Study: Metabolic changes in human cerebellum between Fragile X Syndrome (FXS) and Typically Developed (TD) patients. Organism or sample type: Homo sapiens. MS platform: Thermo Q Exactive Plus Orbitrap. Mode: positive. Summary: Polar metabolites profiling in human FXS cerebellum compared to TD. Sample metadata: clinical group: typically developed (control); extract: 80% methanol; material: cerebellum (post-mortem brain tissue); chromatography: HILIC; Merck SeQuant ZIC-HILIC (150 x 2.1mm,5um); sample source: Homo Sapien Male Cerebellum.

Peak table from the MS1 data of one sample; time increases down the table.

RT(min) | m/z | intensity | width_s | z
8.77 | 301.127 | 9.2e4 | 9 | -
8.77 | 224.128 | 9.2e4 | 36 | -
8.77 | 85.042 | 8.9e4 | 7 | -
8.77 | 150.076 | 6.0e4 | 10 | -
8.77 | 237.164 | 5.9e4 | 39 | -
8.79 | 86.097 | 3.6e5 | 6 | -
8.79 | 131.034 | 3.3e5 | 13 | -
8.79 | 421.111 | 3.0e5 | 9 | -
8.79 | 85.029 | 2.4e5 | 11 | -
8.79 | 292.058 | 1.8e5 | 11 | -
8.79 | 352.030 | 1.0e5 | 7 | -
8.79 | 241.154 | 6.5e4 | 36 | -
8.82 | 399.144 | 2.6e5 | 17 | -
8.82 | 148.080 | 2.4e5 | 10 | -
8.82 | 98.985 | 2.1e5 | 14 | -
8.82 | 148.119 | 1.3e5 | 13 | -
8.82 | 148.046 | 1.3e5 | 10 | -
8.82 | 130.098 | 1.1e5 | 10 | -
8.82 | 286.033 | 1.1e5 | 13 | -
8.82 | 216.058 | 1.0e5 | 10 | -
8.82 | 566.088 | 1.0e5 | 10 | -
8.82 | 278.123 | 7.8e4 | 10 | -
8.82 | 758.221 | 6.8e4 | 61 | -
8.82 | 533.387 | 5.8e4 | 75 | -
8.82 | 265.104 | 4.5e4 | 57 | -
8.82 | 99.092 | 3.9e4 | 13 | -
8.84 | 198.037 | 2.3e5 | 14 | -
8.84 | 427.106 | 2.1e5 | 9 | -
8.84 | 387.046 | 2.0e5 | 10 | -
8.84 | 210.196 | 5.2e4 | 11 | -
8.84 | 264.047 | 4.8e4 | 13 | -
8.86 | 86.097 | 3.3e5 | 7 | -
8.86 | 115.087 | 2.9e5 | 13 | -
8.86 | 381.103 | 2.4e5 | 11 | -
8.86 | 177.100 | 1.9e5 | 13 | -
8.86 | 389.121 | 1.0e5 | 11 | -
8.86 | 141.066 | 9.3e4 | 10 | -
8.86 | 427.231 | 7.6e4 | 10 | -
8.86 | 144.138 | 7.2e4 | 45 | -
8.86 | 359.169 | 7.0e4 | 10 | -
8.86 | 231.994 | 6.8e4 | 17 | -
8.86 | 75.094 | 4.3e4 | 28 | -
8.89 | 114.092 | 2.9e5 | 52 | -
8.89 | 184.060 | 2.3e5 | 11 | -
8.89 | 184.048 | 2.2e5 | 13 | -
8.89 | 339.013 | 1.6e5 | 9 | -
8.89 | 70.066 | 1.6e5 | 19 | -
8.89 | 114.055 | 1.5e5 | 14 | -
8.89 | 283.998 | 1.4e5 | 11 | -
8.89 | 160.073 | 1.3e5 | 10 | -
8.89 | 133.097 | 1.2e5 | 16 | -
8.89 | 183.992 | 1.2e5 | 16 | -
8.89 | 247.092 | 1.1e5 | 10 | -
8.89 | 381.150 | 1.0e5 | 10 | -
8.89 | 220.019 | 7.7e4 | 14 | -
8.89 | 520.083 | 6.3e4 | 6 | -
8.89 | 103.087 | 4.9e4 | 6 | -
8.89 | 129.055 | 4.8e4 | 61 | -
8.91 | 81.045 | 1.2e5 | 177 | -
8.91 | 387.190 | 6.9e4 | 13 | -
8.91 | 101.116 | 6.1e4 | 91 | -
8.91 | 338.014 | 5.8e4 | 6 | -
8.91 | 367.008 | 5.5e4 | 6 | -
8.91 | 125.972 | 5.4e4 | 13 | -
8.94 | 302.134 | 1.7e5 | 11 | -
8.94 | 365.012 | 1.6e5 | 10 | -
8.94 | 141.983 | 1.4e5 | 23 | -
8.94 | 205.082 | 1.1e5 | 9 | -
8.94 | 204.087 | 1.1e5 | 13 | -
8.94 | 358.999 | 9.6e4 | 10 | -
8.94 | 375.025 | 8.6e4 | 10 | -
8.94 | 83.086 | 7.4e4 | 10 | -
8.94 | 208.170 | 5.3e4 | 19 | -
8.94 | 241.180 | 4.8e4 | 50 | -
8.94 | 405.197 | 4.6e4 | 10 | -
8.94 | 145.097 | 3.8e4 | 51 | -
8.94 | 147.055 | 2.9e4 | 10 | -
8.96 | 188.997 | 2.9e5 | 14 | -
8.96 | 144.066 | 2.0e5 | 13 | -
8.96 | 373.030 | 1.5e5 | 13 | -
8.96 | 93.045 | 1.3e5 | 13 | -
8.96 | 182.022 | 1.3e5 | 16 | -
8.96 | 140.996 | 7.4e4 | 14 | -
8.96 | 157.061 | 7.2e4 | 13 | -
8.96 | 185.983 | 6.5e4 | 10 | -
8.96 | 280.103 | 5.6e4 | 19 | -
8.96 | 190.994 | 5.5e4 | 12 | -
8.96 | 365.060 | 5.0e4 | 7 | -
8.96 | 386.994 | 4.4e4 | 7 | -
8.96 | 122.072 | 4.1e4 | 52 | -
8.96 | 143.082 | 3.2e4 | 42 | -
8.96 | 111.044 | 3.2e4 | 41 | -
8.98 | 149.023 | 3.5e5 | 50 | -
8.98 | 139.988 | 3.4e5 | 33 | -
8.98 | 324.997 | 2.6e5 | 12 | -
8.98 | 231.989 | 2.3e5 | 12 | -
8.98 | 274.013 | 1.7e5 | 14 | -
8.98 | 227.010 | 1.5e5 | 13 | -
8.98 | 430.086 | 1.2e5 | 10 | -
8.98 | 111.056 | 1.2e5 | 35 | -
8.98 | 323.999 | 1.0e5 | 9 | -
8.98 | 418.204 | 8.2e4 | 10 | -
8.98 | 181.015 | 7.9e4 | 20 | -
8.98 | 336.140 | 6.7e4 | 9 | -
8.98 | 456.039 | 6.1e4 | 7 | -
8.98 | 360.957 | 5.9e4 | 9 | -
8.98 | 212.084 | 5.9e4 | 10 | -
8.98 | 179.129 | 5.1e4 | 7 | -
8.98 | 160.097 | 4.6e4 | 42 | -
8.98 | 211.001 | 4.4e4 | 7 | -
8.98 | 395.012 | 4.2e4 | 13 | -
9.01 | 157.074 | 2.5e5 | 13 | -
9.01 | 344.984 | 1.9e5 | 12 | -
9.01 | 173.021 | 8.4e4 | 15 | -
9.01 | 234.984 | 8.0e4 | 12 | -
9.01 | 219.134 | 7.2e4 | 12 | -
9.01 | 560.078 | 6.7e4 | 10 | -
9.01 | 116.962 | 4.8e4 | 47 | -
9.01 | 111.069 | 4.2e4 | 7 | -
9.01 | 273.014 | 3.8e4 | 6 | -
9.01 | 326.995 | 3.2e4 | 6 | -
9.01 | 221.074 | 3.1e4 | 20 | -
9.03 | 201.087 | 2.3e5 | 13 | -
9.03 | 305.182 | 1.0e5 | 12 | -
9.03 | 241.080 | 7.0e4 | 12 | -
9.03 | 212.105 | 6.8e4 | 13 | -
9.03 | 436.342 | 6.0e4 | 91 | -
9.03 | 346.979 | 6.0e4 | 9 | -
9.03 | 188.055 | 5.6e4 | 10 | -
9.03 | 452.068 | 3.3e4 | 10 | -
9.06 | 263.111 | 3.1e5 | 13 | -
9.06 | 428.036 | 2.2e5 | 15 | -
9.06 | 178.009 | 1.8e5 | 12 | -
9.06 | 279.085 | 1.2e5 | 14 | -
9.06 | 284.172 | 9.0e4 | 12 | -
9.06 | 172.170 | 6.1e4 | 55 | -
9.06 | 708.512 | 4.5e4 | 26 | -
9.06 | 313.176 | 3.5e4 | 47 | -
9.06 | 172.112 | 3.3e4 | 31 | -
9.06 | 420.331 | 3.3e4 | 37 | -
9.06 | 182.009 | 2.4e4 | 9 | -
9.06 | 202.144 | 2.2e4 | 15 | -
9.08 | 271.103 | 2.4e5 | 13 | -
9.08 | 193.983 | 7.5e4 | 10 | -
9.08 | 109.076 | 5.9e4 | 32 | -
9.08 | 257.053 | 4.4e4 | 7 | -
9.08 | 268.947 | 3.2e4 | 6 | -
9.08 | 195.003 | 3.1e4 | 6 | -
9.08 | 252.144 | 2.2e4 | 13 | -
9.11 | 126.103 | 1.5e5 | 20 | -
9.11 | 252.973 | 1.1e5 | 12 | -
9.11 | 560.470 | 6.1e4 | 75 | -
9.11 | 310.113 | 4.7e4 | 10 | -
9.11 | 254.968 | 4.2e4 | 9 | -
9.11 | 270.101 | 3.6e4 | 13 | -
9.11 | 180.067 | 3.5e4 | 45 | -
9.11 | 450.018 | 3.4e4 | 9 | -
9.11 | 105.045 | 3.1e4 | 42 | -
9.13 | 219.174 | 3.2e4 | 12 | -
9.13 | 358.233 | 3.0e4 | 16 | -
9.13 | 297.034 | 2.9e4 | 7 | -
9.13 | 164.136 | 2.9e4 | 34 | -
9.13 | 139.075 | 2.5e4 | 13 | -
9.13 | 210.197 | 2.4e4 | 15 | -
9.13 | 400.305 | 2.1e4 | 9 | -
9.15 | 275.052 | 1.6e5 | 12 | -
9.15 | 192.033 | 7.8e4 | 19 | -
9.15 | 148.072 | 6.4e4 | 13 | -
9.15 | 116.053 | 5.9e4 | 58 | -
9.15 | 340.267 | 5.4e4 | 44 | -
9.15 | 302.063 | 5.3e4 | 15 | -
9.15 | 289.976 | 4.8e4 | 15 | -
9.15 | 206.012 | 4.7e4 | 10 | -
9.15 | 109.101 | 3.8e4 | 29 | -
9.15 | 288.979 | 3.5e4 | 10 | -
9.15 | 347.121 | 3.1e4 | 10 | -
9.15 | 368.425 | 2.9e4 | 28 | -
9.15 | 124.041 | 2.9e4 | 13 | -
9.18 | 249.108 | 2.1e5 | 18 | 1
9.18 | 284.053 | 9.6e4 | 16 | -
9.18 | 443.217 | 5.9e4 | 10 | -
9.18 | 112.051 | 4.7e4 | 19 | -
9.18 | 88.079 | 3.9e4 | 31 | -
9.18 | 270.085 | 3.4e4 | 9 | -
9.18 | 233.126 | 3.4e4 | 10 | -
9.18 | 190.082 | 2.7e4 | 7 | -
9.18 | 157.170 | 2.5e4 | 6 | -
9.18 | 100.040 | 1.9e4 | 12 | -
9.20 | 215.103 | 1.1e5 | 13 | -
9.20 | 205.082 | 1.0e5 | 9 | -
9.20 | 275.135 | 8.8e4 | 13 | -
9.20 | 511.097 | 5.0e4 | 13 | -
9.20 | 157.134 | 4.7e4 | 51 | -
9.20 | 115.954 | 3.4e4 | 41 | -
9.20 | 198.076 | 3.0e4 | 9 | -
9.20 | 428.177 | 2.3e4 | 6 | -
9.20 | 213.148 | 2.1e4 | 10 | -
9.23 | 254.111 | 5.5e4 | 10 | -
9.23 | 271.090 | 4.3e4 | 15 | -
9.23 | 253.023 | 4.1e4 | 34 | -
9.23 | 192.024 | 4.0e4 | 20 | -
9.23 | 239.106 | 3.3e4 | 25 | -
9.23 | 140.107 | 3.1e4 | 25 | -
9.23 | 171.100 | 2.5e4 | 18 | -
9.25 | 175.083 | 1.3e5 | 13 | -
9.25 | 263.053 | 5.4e4 | 13 | -
9.25 | 532.439 | 4.4e4 | 50 | -
9.25 | 124.087 | 4.1e4 | 20 | -
9.25 | 324.059 | 4.0e4 | 16 | -
9.25 | 218.973 | 3.8e4 | 41 | -
9.25 | 158.165 | 2.7e4 | 25 | -
9.25 | 94.066 | 2.5e4 | 38 | -
9.25 | 227.164 | 2.2e4 | 9 | -
9.25 | 107.049 | 2.1e4 | 12 | -
9.28 | 303.177 | 1.9e5 | 25 | -
9.28 | 365.105 | 1.2e5 | 34 | -
9.28 | 176.067 | 1.1e5 | 13 | -
9.28 | 162.998 | 8.4e4 | 12 | -
9.28 | 381.079 | 7.1e4 | 34 | -
9.28 | 258.004 | 3.9e4 | 9 | -
9.28 | 259.002 | 3.5e4 | 9 | -
9.28 | 685.202 | 3.2e4 | 25 | -
9.28 | 78.956 | 2.9e4 | 23 | -
9.28 | 152.107 | 2.6e4 | 32 | -
9.28 | 309.111 | 2.3e4 | 7 | -
9.28 | 576.192 | 2.3e4 | 15 | -
9.28 | 124.076 | 2.1e4 | 9 | -
9.28 | 255.195 | 2.1e4 | 10 | -
9.30 | 608.088 | 1.0e5 | 12 | -
9.30 | 257.007 | 9.3e4 | 13 | -
9.30 | 255.972 | 3.3e4 | 9 | -
9.30 | 171.157 | 2.7e4 | 13 | -
9.30 | 138.055 | 2.6e4 | 29 | -
9.32 | 74.099 | 5.9e4 | 26 | -
9.32 | 456.201 | 5.9e4 | 19 | -
9.32 | 214.971 | 4.9e4 | 41 | -
9.32 | 200.013 | 4.3e4 | 39 | -
9.32 | 184.980 | 3.1e4 | 12 | -
9.32 | 184.181 | 2.9e4 | 19 | -
9.32 | 180.102 | 2.7e4 | 19 | -
9.32 | 198.185 | 2.5e4 | 16 | -
9.35 | 140.082 | 5.1e4 | 45 | -
9.35 | 380.095 | 4.1e4 | 31 | -
9.35 | 630.070 | 3.9e4 | 12 | -
9.35 | 89.060 | 3.9e4 | 44 | -
9.35 | 162.907 | 3.2e4 | 18 | -
9.35 | 304.017 | 2.8e4 | 9 | -
9.35 | 124.112 | 2.5e4 | 18 | -
9.35 | 156.007 | 1.9e4 | 16 | -
9.37 | 282.035 | 1.2e5 | 12 | -
9.37 | 103.087 | 3.7e4 | 38 | -
9.37 | 122.086 | 3.4e4 | 25 | -
9.37 | 242.042 | 3.0e4 | 9 | -
9.37 | 298.009 | 2.7e4 | 9 | -
9.37 | 125.082 | 2.6e4 | 10 | -
9.37 | 136.062 | 2.3e4 | 16 | -
9.37 | 160.901 | 2.1e4 | 7 | -
9.37 | 250.927 | 1.9e4 | 10 | -
9.40 | 159.149 | 2.5e5 | 26 | -
9.40 | 88.073 | 3.8e4 | 35 | -
9.40 | 235.080 | 3.7e4 | 23 | -
9.40 | 308.279 | 2.6e4 | 9 | -
9.40 | 182.190 | 2.3e4 | 12 | -
9.42 | 255.064 | 9.8e4 | 12 | -
9.42 | 284.085 | 7.2e4 | 16 | -
9.42 | 144.927 | 6.1e4 | 20 | -
9.42 | 364.121 | 5.6e4 | 41 | -
9.42 | 398.265 | 3.4e4 | 38 | -
9.42 | 222.962 | 2.8e4 | 18 | -
9.42 | 182.009 | 2.6e4 | 12 | -
9.45 | 262.103 | 2.4e5 | 36 | -
9.45 | 128.954 | 7.7e4 | 16 | -
9.45 | 363.187 | 5.2e4 | 13 | -
9.45 | 134.081 | 5.1e4 | 13 | -
9.45 | 209.069 | 4.2e4 | 22 | -
9.45 | 134.118 | 2.6e4 | 29 | -
9.45 | 153.102 | 2.5e4 | 18 | -
9.45 | 536.165 | 2.2e4 | 13 | -
9.47 | 276.119 | 3.0e5 | 16 | -
9.47 | 298.101 | 8.5e4 | 13 | -
9.47 | 305.145 | 6.3e4 | 15 | -
9.47 | 284.995 | 5.7e4 | 10 | -
9.47 | 300.059 | 4.8e4 | 16 | -
9.47 | 226.116 | 4.7e4 | 12 | -
9.47 | 182.165 | 2.9e4 | 34 | -
9.47 | 216.123 | 2.8e4 | 31 | -
9.47 | 208.133 | 2.6e4 | 29 | -
9.47 | 300.969 | 2.5e4 | 7 | -
9.47 | 143.040 | 2.3e4 | 23 | -
9.47 | 155.997 | 2.2e4 | 6 | -
9.50 | 296.951 | 1.6e5 | 13 | -
9.50 | 337.977 | 1.4e5 | 15 | -
9.50 | 278.987 | 1.2e5 | 13 | -
9.50 | 314.075 | 9.9e4 | 12 | -
9.50 | 285.021 | 7.9e4 | 13 | -
9.50 | 191.103 | 7.0e4 | 12 | -
9.50 | 237.164 | 5.9e4 | 50 | -
9.50 | 213.048 | 5.7e4 | 12 | -
9.50 | 332.204 | 4.3e4 | 15 | -
9.50 | 759.221 | 3.9e4 | 37 | -
9.50 | 392.287 | 3.7e4 | 12 | -
9.50 | 176.092 | 3.4e4 | 19 | -
9.50 | 175.119 | 3.4e4 | 37 | -
9.50 | 188.092 | 3.2e4 | 32 | -
9.50 | 205.086 | 3.2e4 | 10 | -
9.50 | 399.144 | 3.0e4 | 9 | -
9.50 | 214.180 | 2.8e4 | 26 | -
9.50 | 147.055 | 2.7e4 | 25 | -
9.50 | 199.133 | 2.4e4 | 20 | -
9.50 | 181.122 | 2.3e4 | 7 | -
9.50 | 210.197 | 2.1e4 | 9 | -
9.52 | 263.013 | 2.9e5 | 15 | -
9.52 | 191.066 | 2.0e5 | 13 | -
9.52 | 277.139 | 1.5e5 | 12 | -
9.52 | 248.124 | 7.8e4 | 18 | -
9.52 | 298.946 | 7.3e4 | 13 | -
9.52 | 227.064 | 4.7e4 | 12 | -
9.52 | 124.087 | 4.0e4 | 18 | -
9.52 | 100.051 | 3.2e4 | 19 | -
9.52 | 97.040 | 3.1e4 | 20 | -
9.52 | 288.013 | 3.0e4 | 10 | -
9.52 | 229.022 | 2.9e4 | 9 | -
9.52 | 242.090 | 2.8e4 | 6 | -
9.52 | 473.239 | 2.7e4 | 9 | -
9.54 | 191.139 | 3.0e5 | 13 | 1
9.54 | 445.233 | 8.7e4 | 9 | -
9.54 | 415.222 | 8.0e4 | 7 | -
9.54 | 160.984 | 7.1e4 | 37 | -
9.54 | 84.081 | 6.5e4 | 45 | -
9.54 | 339.973 | 6.3e4 | 15 | -
9.54 | 437.970 | 5.8e4 | 7 | -
9.54 | 256.127 | 4.1e4 | 10 | -
9.54 | 292.114 | 4.1e4 | 13 | -
9.54 | 251.166 | 3.8e4 | 19 | -
9.54 | 273.048 | 3.5e4 | 9 | -
9.54 | 360.947 | 3.2e4 | 6 | -
9.54 | 184.181 | 2.5e4 | 6 | -
9.57 | 283.045 | 3.6e5 | 10 | -
9.57 | 187.071 | 2.0e5 | 15 | -
9.57 | 185.990 | 1.7e5 | 12 | -
9.57 | 305.027 | 1.5e5 | 10 | -
9.57 | 117.960 | 9.8e4 | 41 | -
9.57 | 238.973 | 9.7e4 | 10 | -
9.57 | 120.966 | 6.3e4 | 13 | -
9.57 | 243.038 | 5.8e4 | 9 | -
9.57 | 260.954 | 5.6e4 | 9 | -
9.57 | 349.054 | 5.5e4 | 15 | -
9.57 | 279.999 | 5.1e4 | 9 | -
9.57 | 205.035 | 4.8e4 | 12 | -
9.57 | 353.114 | 4.5e4 | 16 | -
9.57 | 424.064 | 4.2e4 | 6 | -
9.57 | 240.968 | 3.8e4 | 7 | -
9.57 | 239.970 | 3.7e4 | 6 | -
9.57 | 443.228 | 3.5e4 | 6 | -
9.57 | 294.206 | 2.9e4 | 37 | -
9.57 | 207.972 | 2.8e4 | 9 | -
9.57 | 213.149 | 2.2e4 | 9 | -
9.59 | 161.129 | 1.7e5 | 9 | -
9.59 | 179.982 | 1.3e5 | 12 | -
9.59 | 201.964 | 8.3e4 | 12 | -
9.59 | 261.037 | 6.4e4 | 15 | -
9.59 | 327.009 | 6.1e4 | 10 | -
9.59 | 257.074 | 5.3e4 | 16 | -
9.59 | 238.963 | 5.2e4 | 6 | -
9.59 | 103.062 | 4.7e4 | 16 | -
9.59 | 88.079 | 3.9e4 | 10 | -
9.59 | 220.004 | 3.9e4 | 10 | -
9.62 | 235.092 | 2.6e5 | 23 | 1
9.62 | 333.169 | 2.3e5 | 41 | 1
9.62 | 111.021 | 7.7e4 | 12 | -
9.62 | 458.216 | 6.6e4 | 6 | -
9.62 | 314.149 | 6.0e4 | 13 | -
9.62 | 126.092 | 5.9e4 | 13 | -
9.62 | 143.118 | 5.0e4 | 19 | -
9.62 | 206.067 | 3.6e4 | 41 | -
9.62 | 112.095 | 3.3e4 | 35 | -
9.62 | 154.087 | 3.1e4 | 44 | -
9.62 | 200.128 | 3.0e4 | 19 | -
9.62 | 74.100 | 2.8e4 | 10 | -
9.62 | 126.078 | 2.4e4 | 12 | -
9.64 | 230.102 | 1.0e5 | 7 | -
9.64 | 212.087 | 8.0e4 | 41 | -
9.64 | 212.106 | 7.1e4 | 36 | -
9.64 | 336.949 | 4.1e4 | 6 | -
9.64 | 365.207 | 4.0e4 | 31 | -
9.64 | 223.941 | 3.8e4 | 10 | -
9.64 | 708.513 | 3.5e4 | 9 | -
9.64 | 149.060 | 3.4e4 | 37 | -
9.64 | 170.118 | 3.0e4 | 10 | -
9.64 | 186.185 | 3.0e4 | 39 | -
9.64 | 87.056 | 2.7e4 | 16 | -
9.64 | 399.250 | 2.4e4 | 13 | -
9.67 | 212.085 | 7.5e4 | 44 | -
9.67 | 186.112 | 5.8e4 | 50 | -
9.67 | 383.217 | 5.4e4 | 57 | -
9.67 | 403.132 | 5.1e4 | 9 | -
9.67 | 162.076 | 4.9e4 | 13 | -
9.67 | 243.059 | 4.1e4 | 7 | -
9.67 | 132.981 | 4.0e4 | 41 | -
9.67 | 122.027 | 2.6e4 | 13 | -
